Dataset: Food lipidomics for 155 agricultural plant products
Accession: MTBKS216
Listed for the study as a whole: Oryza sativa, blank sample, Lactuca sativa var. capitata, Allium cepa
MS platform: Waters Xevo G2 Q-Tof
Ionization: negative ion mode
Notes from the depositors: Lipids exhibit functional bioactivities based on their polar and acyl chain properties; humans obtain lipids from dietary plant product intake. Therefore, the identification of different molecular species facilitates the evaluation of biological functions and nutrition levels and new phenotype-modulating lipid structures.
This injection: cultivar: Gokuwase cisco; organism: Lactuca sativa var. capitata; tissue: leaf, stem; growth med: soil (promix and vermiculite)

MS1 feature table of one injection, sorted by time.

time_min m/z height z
3.29 813.484 1.0e4 1
3.30 619.421 1.2e4 1
3.30 736.494 5.1e3 1
3.30 609.392 2.4e3 1
3.32 765.474 2.6e3 1
3.32 633.435 1.2e3 -
3.34 283.265 4.7e3 -
3.34 739.457 2.0e3 1
3.34 715.465 8.1e2 -
3.35 824.546 2.0e3 1
3.36 801.484 4.1e3 1
3.37 839.499 7.4e4 1
3.37 937.467 1.9e3 -
3.37 967.563 1.8e3 -
3.40 621.438 2.6e4 1
3.40 855.505 4.8e3 -
3.40 789.485 1.9e3 1
3.41 857.520 1.2e3 -
3.42 611.410 3.0e3 -
3.42 814.496 8.0e2 -
3.44 955.565 2.4e3 1
3.45 865.513 3.0e3 1
3.45 997.555 1.3e3 -
3.46 738.508 1.3e4 1
3.48 705.451 1.0e4 1
3.50 981.581 1.9e5 1
3.50 815.499 1.5e5 1
3.50 936.580 9.8e3 -
3.50 998.573 2.1e3 -
3.50 971.550 8.2e2 -
3.53 741.473 7.7e4 1
3.53 995.596 5.2e3 -
3.53 831.505 4.2e3 -
3.60 822.529 1.5e4 1
3.60 791.501 4.2e3 1
3.63 743.487 7.7e4 -
3.63 1487.977 1.3e4 -
3.63 745.492 8.9e3 -
3.63 957.579 6.3e3 -
3.63 734.479 5.7e3 -
3.63 717.471 3.4e3 -
3.63 841.463 2.3e3 -
3.65 707.466 3.9e4 1
3.65 766.519 8.9e2 -
3.65 770.512 8.4e2 -
3.68 817.514 4.4e4 1
3.68 983.596 2.6e4 -
3.68 1451.963 2.6e3 -
3.68 798.526 1.4e3 -
3.68 657.447 8.1e2 -
3.72 938.580 1.0e3 -
3.75 1518.013 5.5e3 -
3.75 836.525 3.6e3 1
3.75 681.457 3.1e3 -
3.75 859.535 1.3e3 -
3.79 819.526 5.3e5 1
3.79 822.536 2.1e4 -
3.79 824.545 1.6e4 1
3.79 1521.029 1.0e4 -
3.79 773.521 8.0e3 -
3.79 843.527 4.1e3 1
3.79 1599.068 2.0e3 1
3.79 794.518 1.6e3 -
3.82 683.466 2.2e4 1
3.82 746.506 1.9e4 -
3.82 736.492 1.5e4 1
3.82 1493.016 2.9e3 -
3.85 960.598 4.7e4 1
3.85 709.483 2.5e4 1
3.85 719.489 1.1e4 1
3.85 973.613 2.2e3 1
3.85 1455.991 2.0e3 1
3.85 671.466 1.2e3 -
3.89 760.558 2.8e4 -
3.89 985.610 1.9e4 -
3.89 795.528 9.4e3 1
3.89 987.614 4.0e3 -
3.92 659.466 1.3e3 1
3.92 615.506 9.5e2 -
3.95 800.544 3.3e4 1
3.95 722.506 7.1e3 -
3.95 838.536 1.0e3 -
3.98 822.546 4.2e4 1
3.98 826.560 3.5e4 1
3.98 712.493 1.5e4 1
3.98 1524.066 2.4e3 -
3.98 1490.039 1.5e3 1
3.98 846.550 9.4e2 -
3.98 1465.037 7.1e2 -
4.02 685.483 4.3e4 1
4.02 738.509 3.0e4 1
4.02 748.521 9.2e3 1
4.02 1434.007 2.1e3 -
4.02 1526.063 1.3e3 -
4.02 1496.033 1.1e3 -
4.06 961.610 4.4e4 1
4.06 711.498 6.1e3 -
4.06 916.608 2.2e3 -
4.06 861.553 1.4e3 1
4.06 1256.992 7.4e2 -
